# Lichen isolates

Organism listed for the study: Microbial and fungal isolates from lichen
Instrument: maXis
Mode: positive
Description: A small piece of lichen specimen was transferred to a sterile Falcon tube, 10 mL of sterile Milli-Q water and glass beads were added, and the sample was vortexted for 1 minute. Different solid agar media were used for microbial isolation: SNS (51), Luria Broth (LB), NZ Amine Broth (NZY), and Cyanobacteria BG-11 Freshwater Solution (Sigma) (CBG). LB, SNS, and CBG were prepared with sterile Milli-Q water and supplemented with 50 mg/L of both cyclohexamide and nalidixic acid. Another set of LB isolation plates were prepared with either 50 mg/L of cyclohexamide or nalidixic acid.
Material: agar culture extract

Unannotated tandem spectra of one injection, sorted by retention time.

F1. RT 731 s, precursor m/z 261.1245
moz = [86.9899,122.0853,185.9304,225.0788,229.0557,244.9535,247.1202]
I = [59,66,59,63,83,100,86]

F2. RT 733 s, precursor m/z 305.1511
moz = [108.0162,160.0195,183.1128,184.8840,205.8358,205.9701,239.1648,240.1577,244.0941,263.9027,287.2350,303.1904]
I = [100,76,59,51,83,66,66,52,52,62,55,68]

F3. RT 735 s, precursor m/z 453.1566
moz = [110.9823,132.9870,179.9036,225.8830,239.1576,252.8669,262.9900,286.8581,299.1878,311.2113,311.2584,312.2445,327.8718,343.0617,363.4325,366.9623,373.8267,387.1429,393.2606,395.0262,428.8773,431.8130]
I = [23,26,25,31,100,27,24,22,28,33,23,26,42,31,25,26,45,25,25,28,24,26]

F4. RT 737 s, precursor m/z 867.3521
moz = [185.8465,192.8218,277.2945,320.8708,416.8891,429.4669,439.1773,453.1665,454.1703,455.1690,456.1666,509.7715,538.1391]
I = [3,2,2,2,2,2,2,100,28,16,3,2,2]

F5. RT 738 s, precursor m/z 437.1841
moz = [113.8627,157.8566,164.8392,198.9694,208.1526,216.0660,243.2336,247.1262,251.2925,259.0926,263.0281,281.8966,299.2571,300.1036,300.2590,321.3338,327.7089,367.1605,368.1024,389.1576,390.1202,391.6746,410.3588,413.8053,422.2601,422.3777,428.1141,428.2212]
I = [6,6,6,6,6,6,6,6,6,5,7,6,100,7,13,6,6,6,7,7,7,6,5,6,7,6,7,6]

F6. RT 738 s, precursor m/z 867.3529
moz = [392.7310,438.1940,453.1651,454.1679,455.1694,456.1719]
I = [2,3,100,26,12,5]

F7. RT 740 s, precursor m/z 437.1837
moz = [109.1023,216.0665,268.2567,299.2575,300.2630,303.1183,388.9420]
I = [3,2,3,100,7,3,2]

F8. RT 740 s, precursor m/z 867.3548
moz = [73.9453,450.4477,453.1666,454.1689,455.1656,456.1800]
I = [2,2,100,27,13,2]

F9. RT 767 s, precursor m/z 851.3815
moz = [200.9567,303.1389,346.0280,419.6975,433.5307,435.3187,436.7693,437.1926,437.8681,438.1963,439.1906,486.6705,545.8398,568.8824,669.5193,670.8900,808.0248]
I = [4,5,4,6,4,5,6,100,5,35,12,4,6,5,5,4,4]

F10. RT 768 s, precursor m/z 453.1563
moz = [98.9852,203.0301,237.1446,262.0220,275.0976,300.2623,335.8625,346.0315,374.0685,382.2701,382.8931,386.2694,407.3706,417.3314,435.3565,444.6829,451.2203,451.4468]
I = [71,88,92,78,73,76,88,76,94,100,78,78,57,71,96,96,63,71]

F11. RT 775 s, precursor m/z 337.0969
moz = [95.0371,146.0765,162.9105,195.1612,231.1267,239.1566,240.7320,286.0693,294.0250,305.2633,314.0297,315.8417,328.3003,335.2585]
I = [83,96,67,71,100,73,83,79,79,69,69,94,94,77]

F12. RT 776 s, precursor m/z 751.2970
moz = [158.9615,166.1734,277.0952,303.0903,337.1042,337.1844,338.1025,339.1045,339.1719,410.7671,419.8889,437.1867,438.1994,441.2689,446.8724,546.8257,661.2632,661.6318,688.7466,709.1100,713.8245,726.5906,730.8083,749.4786]
I = [8,7,8,7,100,11,16,5,9,6,9,38,23,8,8,8,8,9,7,8,7,9,7,10]

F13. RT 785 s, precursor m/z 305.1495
moz = [49.0732,85.0865,123.1167,149.0238,159.8134,163.0020,189.0564,196.8164,206.1517,207.0459,207.1805,216.8832,227.8734,247.8623,254.8549,262.8595,263.8975,264.0300,279.9920]
I = [70,64,87,79,77,68,100,91,86,63,66,98,73,66,68,64,59,71,100]

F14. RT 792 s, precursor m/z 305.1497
moz = [54.0149,159.9725,206.1541,232.0485,239.1637,241.1574,260.2028,264.0763,281.9080,302.8698,303.1409,303.2118]
I = [17,17,18,21,18,44,17,17,14,20,100,17]

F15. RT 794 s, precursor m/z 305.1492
moz = [95.0878,106.0766,124.1615,147.0261,164.8805,183.2158,190.8782,200.0438,217.9783,237.8537,239.1601,242.1675,245.8893,258.0363,282.1714,286.9155,287.7653,289.1348,301.0498,303.0423,303.1408]
I = [18,13,17,16,21,21,17,21,13,18,15,20,15,15,13,16,15,14,13,19,100]

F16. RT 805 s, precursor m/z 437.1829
moz = [205.0888,232.1661,252.0571,270.8525,293.9366,303.1217,304.1310,305.1246,322.2591,337.1263,337.2140,338.8497,350.3141,352.8444,357.3489,358.3505,362.8293,381.3372,382.3368,413.8263,421.3658,434.3229,434.8249,435.2899,435.3523]
I = [38,38,34,42,33,27,31,45,41,42,34,33,34,32,34,33,33,37,36,31,100,38,35,34,46]

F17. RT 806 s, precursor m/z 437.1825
moz = [151.0743,174.8300,181.1928,188.0780,266.9424,275.7189,292.8489,303.1251,339.2895,354.8399,355.9468,383.2988,388.8795,393.1853,419.8322,422.3602,423.3673,429.1326,432.4996,435.1748,435.2607,435.3978]
I = [65,70,93,86,63,100,67,72,81,67,63,49,65,79,63,70,67,81,65,47,67,63]

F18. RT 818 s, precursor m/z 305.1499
moz = [58.9409,171.8324,176.0033,207.8747,210.8902,227.8837,246.8453,256.8643,289.1725,303.1370]
I = [89,87,91,87,98,62,82,91,100,80]

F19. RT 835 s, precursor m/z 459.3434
moz = [129.9833,134.9889,158.9640,176.0875,210.9042,228.1422,243.1283,309.8640,320.9881,354.8922,372.7225,384.6830,387.8516,389.2797,412.3049,427.2583,455.8243,456.2683,456.3429,456.7596,456.7894,457.2020,457.3213]
I = [60,56,49,53,47,40,59,47,50,63,59,50,50,47,62,51,51,38,54,58,100,40,76]

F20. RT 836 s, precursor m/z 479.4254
moz = [103.0542,226.9503,239.2215,254.2898,260.1029,311.2322,321.3300,322.8954,359.7984,378.9313,421.3702,422.3685,424.3609,436.0045,438.6600,450.4016,458.1393,461.4277,461.4812,462.4259,463.3387,464.4061,476.2679,477.2849,477.3265]
I = [25,27,28,24,25,24,36,27,30,31,36,17,16,30,28,27,24,100,25,40,31,26,24,25,36]

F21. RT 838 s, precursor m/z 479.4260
moz = [98.8904,125.1082,158.9870,231.1546,261.1825,270.1982,287.2124,308.0699,321.3133,323.3288,326.8241,338.2899,365.1385,367.1304,389.4730,391.0340,401.2386,413.8390,414.1063,421.3589,424.3719,456.8075,458.9413,459.4275,461.4263,462.4299,463.1980,463.4251]
I = [24,39,23,30,36,27,29,34,25,25,23,31,26,37,26,24,29,34,24,31,24,32,23,31,100,38,24,55]

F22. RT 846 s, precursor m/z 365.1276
moz = [56.9667,122.1011,130.8794,144.0633,154.9995,158.9621,173.0769,173.1266,178.9042,209.0619,220.9863,226.9460,250.1873,251.7829,262.7194,269.2046,294.2957,307.8572,314.3166,321.2745,332.1716,340.8577,341.2216,362.0988,362.1783,362.6861,363.1699,363.2597]
I = [37,48,35,37,41,33,48,36,44,39,38,85,48,48,40,100,34,42,62,52,43,41,41,34,61,42,37,42]

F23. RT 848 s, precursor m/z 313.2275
moz = [106.0909,109.0199,133.9895,141.0922,146.0742,149.1308,169.0467,207.1118,259.2076,267.0916,269.8118,275.1408,305.0967,310.9057,311.0952,311.1634,311.2427,313.2321]
I = [8,8,8,7,7,8,7,8,7,6,7,6,7,8,7,7,7,100]

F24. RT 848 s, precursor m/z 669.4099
moz = [112.0415,115.0959,149.1040,158.9657,226.9534,249.1488,261.0727,271.9838,290.8190,323.1995,653.1711,665.8732,669.4179]
I = [9,9,11,9,8,7,8,9,8,7,8,9,100]

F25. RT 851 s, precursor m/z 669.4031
moz = [109.1051,129.9902,198.9584,226.9460,288.9314,291.1653,435.2067,463.2528,474.2457,534.8148,536.9066,560.9114,561.7555,592.9877,643.8801,651.9304,666.4298]
I = [100,73,92,79,75,77,100,79,79,77,92,81,79,92,79,90,77]

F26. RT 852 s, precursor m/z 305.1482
moz = [94.0677,149.0264,185.0172,191.1836,193.0679,207.1493,223.7552,256.2745,303.2258]
I = [67,100,65,81,79,73,56,60,68]

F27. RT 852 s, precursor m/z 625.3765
moz = [47.9793,146.9659,182.1182,201.0780,213.1072,237.9520,299.1569,301.1846,310.1940,322.1808,356.9995,395.2368,395.3318,430.9244,489.7762,557.2695,569.3201,619.5593]
I = [65,72,80,74,78,65,87,78,85,72,85,69,69,100,78,70,67,80]

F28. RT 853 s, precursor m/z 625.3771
moz = [118.9760,226.9551,227.9577,229.8338,337.1334,338.1468,351.1413,386.8492,405.3632,482.7316,494.8280,515.0203,529.1411,595.7007,622.4407,622.9771]
I = [65,81,65,91,52,67,80,69,70,93,91,100,76,65,72,91]

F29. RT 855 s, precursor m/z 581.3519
moz = [91.8644,226.9487,283.7746,306.8964,323.2062,369.2222,378.8183,422.6504,469.2480,491.3532,533.4296,534.8188,540.8055,549.3464,551.0645,566.0417,577.3442,578.3837,579.3714]
I = [60,100,51,51,63,60,53,52,45,48,49,51,77,53,81,69,74,40,41]

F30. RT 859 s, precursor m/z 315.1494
moz = [115.0488,171.0048,172.0096,175.0115,187.0802,190.0188,214.1158,239.1505,256.9181,257.1446,265.0108,271.1701,273.8919,277.1848,278.1731,300.1418,313.1063,313.2021,313.2289]
I = [36,100,34,38,46,34,32,29,31,33,30,33,23,29,33,33,37,36,37]

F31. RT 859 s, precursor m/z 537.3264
moz = [156.0812,169.0750,199.0903,246.0793,270.2793,271.2914,303.1458,310.1233,333.1979,337.1808,435.2895,467.3012,477.1496,489.3085,489.8986,501.3573,506.2582,520.0593,534.4094,535.3808,535.4130,537.3345]
I = [7,8,8,9,7,7,8,9,11,9,9,7,10,8,7,7,8,7,12,9,8,100]

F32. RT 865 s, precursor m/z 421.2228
moz = [115.0552,146.9704,251.1350,307.8526,321.1359,419.2489]
I = [100,90,67,67,46,71]

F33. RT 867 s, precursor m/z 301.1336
moz = [128.8488,180.2317,200.8605,201.9395,202.8258,214.8156,235.8768,238.9994,239.1441,241.1180,245.0779,250.9708,257.2497,260.1662,261.1945,275.7317,282.2777,286.7159,296.1754,299.1633]
I = [13,18,14,13,13,15,12,14,15,14,13,16,19,15,13,12,21,15,15,100]

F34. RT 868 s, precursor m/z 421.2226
moz = [80.8694,146.9799,149.0187,149.0698,175.0324,190.1579,199.1154,233.8610,243.1808,249.2301,256.9274,285.1045,290.8627,321.1507,322.1942,350.9209,354.1236,362.8589,364.8674,381.4182,382.0832,402.0471,408.8804,419.1779]
I = [27,22,19,21,28,22,27,20,24,19,25,18,22,44,34,24,23,22,24,21,21,31,20,100]

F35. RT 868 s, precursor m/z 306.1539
moz = [96.9031,149.0218,153.0646,173.1992,178.9700,188.9276,192.2082,194.8748,210.2195,249.0793,251.1790,254.0165,257.7096,263.0862,300.9973,301.9096,304.1704]
I = [60,82,57,54,54,54,53,59,56,75,54,100,85,66,51,63,74]

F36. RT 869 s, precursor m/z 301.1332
moz = [62.9538,138.9767,143.0847,174.9690,183.0346,188.8343,204.0662,232.8270,245.0682,246.0725,246.1787,265.1982,270.2330,283.1773,293.2420,298.7743,299.1603]
I = [10,9,10,8,7,10,8,8,8,8,9,9,9,7,13,9,100]

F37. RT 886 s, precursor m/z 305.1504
moz = [123.1146,149.0217,153.8860,168.9898,179.1461,189.1167,209.2312,216.8834,227.2640,229.2758,245.8828,261.1789,275.9007,303.1143]
I = [27,100,30,28,32,31,29,26,26,40,35,28,27,29]

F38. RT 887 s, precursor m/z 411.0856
moz = [100.9294,128.8580,143.9864,149.1939,151.0277,237.9700,238.0314,238.9074,245.1591,246.9919,247.9155,253.0121,270.2630,307.0849,307.7968,318.8272,335.1445,341.8973,344.8257,345.9132,346.9727,352.1565,355.9128,362.4007,369.1536,393.0469,400.2973]
I = [65,52,64,78,52,62,52,68,61,51,55,58,52,55,67,52,51,100,54,65,55,55,74,65,67,65,62]

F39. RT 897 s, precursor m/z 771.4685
moz = [158.9591,167.0522,214.1134,230.0026,243.1191,260.0574,296.8750,304.2247,362.9239,414.9079,430.9135,457.8538,464.2130,473.1021,491.4156,498.8963,499.9147,509.3443,566.9093,676.9097,683.7625,685.4133,686.3881,687.7811,701.0087,701.2880,709.8316,742.8462]
I = [67,57,70,84,67,70,57,68,79,63,100,57,67,59,59,59,59,59,71,63,60,81,57,65,60,100,60,60]

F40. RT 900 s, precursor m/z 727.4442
moz = [120.9640,142.0226,145.0966,164.0070,204.0096,224.1209,226.9471,306.9102,317.8999,320.8630,352.8961,409.1420,420.8884,458.4239,532.2991,559.5114,585.4962,589.5121,590.5016,616.6577,637.9634,642.0421,672.3695,686.4529,690.8841,719.5252,723.4918,724.4955]
I = [28,26,30,52,25,24,23,34,28,28,38,26,33,31,29,24,31,100,93,33,25,25,28,28,26,25,24,26]

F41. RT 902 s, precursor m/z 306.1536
moz = [100.0774,102.9167,144.0986,149.0221,149.0577,150.0265,206.1475,237.9945,239.8867,263.1639,263.9070,272.2298,275.1538,275.2562,290.1844]
I = [34,34,37,100,34,28,34,34,27,44,30,47,34,29,29]

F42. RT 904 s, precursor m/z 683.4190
moz = [107.0875,145.0393,158.9641,158.9817,185.1199,200.0943,281.8971,338.1280,352.1680,391.2696,402.2513,430.9198,459.3437,463.2616,491.8217,493.3722,504.1336,538.4944,551.8225,567.3977,582.3248,639.5593,654.9478,665.0055,668.0424,668.7268,676.3817,679.5845]
I = [46,58,55,47,56,48,48,56,48,57,48,51,100,64,47,49,49,82,55,60,57,57,49,47,49,57,53,48]

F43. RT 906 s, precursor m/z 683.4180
moz = [123.1168,158.9634,197.9686,223.9604,226.9531,257.1320,291.1415,336.9238,337.2687,343.2162,355.1624,383.0999,392.0770,408.9534,410.3029,419.8647,459.3580,459.4565,460.3675,493.2792,499.2295,527.7588,539.4831,597.7374,624.6420,654.1888,669.2953,676.0192]
I = [40,38,39,37,44,42,47,54,39,58,58,46,41,37,43,43,100,39,47,39,43,50,42,41,39,41,49,45]

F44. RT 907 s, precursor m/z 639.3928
moz = [155.0650,199.0847,200.1054,259.1177,265.9604,287.1480,300.7973,301.1331,303.1412,340.8639,359.2098,388.1417,412.1432,434.8287,474.4492,476.1806,496.2320,496.8662,501.2326,503.3470,509.4923,523.8154,553.2986,554.2931,581.5177,594.7773,637.4330,637.6877]
I = [98,76,80,82,80,78,75,75,76,93,85,84,89,80,89,73,75,78,75,78,87,80,100,95,73,95,76,76]

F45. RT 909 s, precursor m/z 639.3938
moz = [77.0462,143.9939,186.0883,199.0963,243.1275,301.1438,302.2982,303.2332,309.6792,311.0397,314.0482,351.8923,358.2155,363.1295,396.8651,427.3130,436.2921,494.5056,513.5721,535.1520,546.1573,551.9825,553.3013,567.3372,570.4609,576.9684,613.1262,622.3622]
I = [98,86,83,78,66,85,66,75,68,68,83,85,83,66,83,71,81,85,66,83,80,86,100,70,73,73,75,73]

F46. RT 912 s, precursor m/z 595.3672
moz = [127.0387,171.0657,184.1078,184.8867,186.0828,199.0954,228.1345,231.1235,244.1210,287.1483,298.3101,299.3217,321.1446,338.3070,347.1836,362.9119,374.2645,380.2334,401.1854,406.9346,488.3309,491.3573,509.2657,519.1921,546.9601,549.0289,556.6008,592.7056]
I = [33,42,32,34,40,34,32,35,67,34,43,37,36,33,38,33,32,32,32,40,33,35,100,33,33,40,50,36]

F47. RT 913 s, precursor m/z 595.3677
moz = [108.0911,120.0882,171.0667,193.0791,223.0681,226.7636,228.1354,249.1430,266.9592,271.1498,274.1320,315.1814,331.1455,339.2828,359.3729,428.3545,461.1057,488.2228,488.8695,499.4263,509.2821,541.1683,542.2523,551.5196,566.6356,573.3501,576.2132,591.4680]
I = [39,51,38,38,47,48,38,37,39,49,38,43,43,44,38,54,38,50,42,39,100,37,37,38,37,41,37,48]

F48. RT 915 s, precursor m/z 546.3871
moz = [80.9789,133.0881,156.8409,177.1115,195.0033,199.0934,219.1201,228.1323,230.9263,245.0787,247.2077,284.8158,287.2631,291.2304,301.1411,303.1361,336.2539,403.2324,465.2411,487.5193,498.2265,502.9151,509.0398,529.3508,529.4062,530.3600,543.3930,546.3862]
I = [43,55,39,100,43,45,46,41,42,40,52,40,49,48,59,40,48,50,39,64,51,38,40,70,42,29,41,40]

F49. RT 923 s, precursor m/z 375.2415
moz = [111.0385,196.1659,249.1010,250.8381,255.0259,304.9881,305.1549,310.6907,310.7855,334.3462,336.2086,339.9341,358.8959,367.9415,371.0175]
I = [62,97,56,100,62,56,62,67,68,65,64,70,67,59,67]

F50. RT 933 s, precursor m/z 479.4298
moz = [137.1341,144.0436,199.0801,225.1374,226.1429,261.2139,276.9394,321.3236,344.3784,365.2212,366.1842,381.2939,391.9426,402.3306,411.1415,417.7910,421.3553,422.3598,423.3755,424.3645,430.7994,461.4245,462.4359,463.4121,464.4183,476.7929,477.3315,479.4354]
I = [8,6,6,13,7,6,7,12,7,5,8,5,6,5,9,9,6,5,9,6,6,46,25,6,7,6,7,100]

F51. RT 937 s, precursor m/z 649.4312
moz = [129.9859,158.9605,175.0357,193.1040,252.8640,266.8616,276.9304,309.2100,322.1990,342.2847,349.1876,359.2409,363.2054,421.8174,429.0840,442.8748,446.9832,447.1389,478.2863,561.1954,567.8920,583.0513,583.2676,612.9833,631.5921,637.3878,647.3002,647.4775]
I = [91,88,65,95,70,77,67,75,67,70,65,68,70,72,82,63,89,65,88,72,77,82,81,63,70,100,89,70]
